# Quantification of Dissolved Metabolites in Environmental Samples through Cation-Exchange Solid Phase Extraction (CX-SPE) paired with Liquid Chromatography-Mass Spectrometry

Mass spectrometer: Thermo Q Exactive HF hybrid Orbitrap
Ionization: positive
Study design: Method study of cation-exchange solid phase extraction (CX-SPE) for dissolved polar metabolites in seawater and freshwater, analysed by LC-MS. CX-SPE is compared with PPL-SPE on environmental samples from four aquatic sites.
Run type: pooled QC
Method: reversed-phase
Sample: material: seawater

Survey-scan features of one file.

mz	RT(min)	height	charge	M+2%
218.139	1.01	1.7e7	1	1
121.040	1.02	2.7e6	1	-
139.050	1.03	1.8e6	1	-
100.113	1.03	1.7e6	1	-
232.118	1.03	4.6e5	1	-
323.001	1.04	2.7e6	1	4
364.028	1.04	1.7e6	1	6
341.012	1.04	9.6e5	1	6
313.991	1.04	8.3e5	1	-
338.974	1.04	7.5e5	1	6
273.089	1.04	3.7e6	1	-
269.088	1.04	7.0e5	1	-
150.078	1.05	2.5e7	1	-
268.104	1.05	1.2e7	1	1
346.055	1.06	9.2e5	1	-
195.123	1.07	9.6e6	1	1
217.105	1.07	4.7e6	1	-
240.181	1.07	3.4e6	1	-
212.149	1.07	7.2e5	-	-
137.046	1.08	1.6e7	1	-
146.555	1.08	1.2e6	-	-
135.047	1.08	1.2e6	-	-
131.075	1.08	2.2e7	1	-
256.054	1.08	8.0e5	1	-
314.092	1.08	6.5e5	1	-
182.104	1.08	5.3e5	-	-
157.084	1.08	5.3e5	-	-
232.081	1.08	4.7e5	2	-
159.028	1.08	4.6e5	-	-
127.050	1.09	6.1e5	1	-
199.181	1.09	5.6e5	1	-
284.099	1.10	2.3e6	1	-
152.057	1.10	1.4e6	1	-
151.042	1.10	5.8e5	-	-
146.081	1.11	4.8e5	-	-
174.137	1.12	2.0e6	1	-
128.131	1.12	9.9e5	1	-
112.040	1.13	4.8e5	-	-
166.086	1.13	5.2e6	1	-
120.081	1.13	3.8e6	1	-
206.139	1.14	3.5e6	1	-
96.045	1.15	2.6e6	1	-
314.092	1.17	4.6e5	-	-
252.109	1.19	6.0e6	1	-
136.062	1.19	2.2e6	1	-
159.969	1.21	9.0e5	-	-
135.102	1.22	2.6e6	1	-
157.084	1.22	6.2e5	1	-
130.008	1.23	1.7e6	-	-
149.023	1.26	4.6e5	-	-
141.959	1.26	9.8e5	-	-
137.046	1.29	9.0e5	1	13
194.118	1.30	5.0e6	1	-
143.107	1.30	7.6e5	1	-
239.149	1.32	3.7e6	1	-
261.131	1.32	2.0e6	1	-
284.207	1.32	1.5e6	1	-
256.176	1.32	1.4e6	1	-
166.123	1.32	1.4e7	1	-
121.065	1.32	2.0e6	1	-
100.076	1.33	4.4e6	1	-
101.060	1.34	5.6e5	-	-
113.964	1.34	3.7e6	-	-
115.076	1.35	5.0e5	1	-
184.133	1.36	9.8e5	1	-
232.154	1.37	3.1e7	1	1
321.022	1.37	1.1e6	1	5
127.050	1.37	1.0e6	1	5
362.049	1.37	7.1e5	1	-
336.994	1.37	4.6e5	1	-
126.092	1.38	1.3e6	1	-
239.176	1.42	5.4e6	1	-
117.103	1.44	5.7e5	1	-
136.051	1.45	4.8e5	-	-
130.159	1.50	1.5e6	1	-
149.117	1.58	4.5e5	1	-
182.985	1.61	1.8e6	-	-
245.186	1.61	9.9e5	1	-
114.092	1.63	1.4e7	1	-
300.202	1.63	2.1e6	1	-
305.157	1.64	1.3e6	1	-
283.175	1.64	1.0e6	1	-
328.233	1.64	6.3e5	1	-
264.069	1.68	3.3e6	1	5
302.196	1.69	6.2e5	1	-
102.092	1.70	1.3e6	1	-
295.129	1.77	3.0e6	1	-
130.159	1.81	1.4e6	1	-
140.107	1.93	3.2e6	1	-
205.097	1.93	1.6e6	1	-
188.071	1.93	1.5e6	1	-
151.091	2.03	2.3e6	1	-
259.148	2.03	1.8e6	1	-
176.554	2.03	1.3e6	-	-
215.090	2.03	6.0e5	-	-
169.102	2.04	2.9e6	1	1
149.023	2.04	7.4e5	1	-
191.084	2.04	5.6e5	1	-
168.096	2.04	5.3e5	-	-
145.076	2.05	1.3e6	-	-
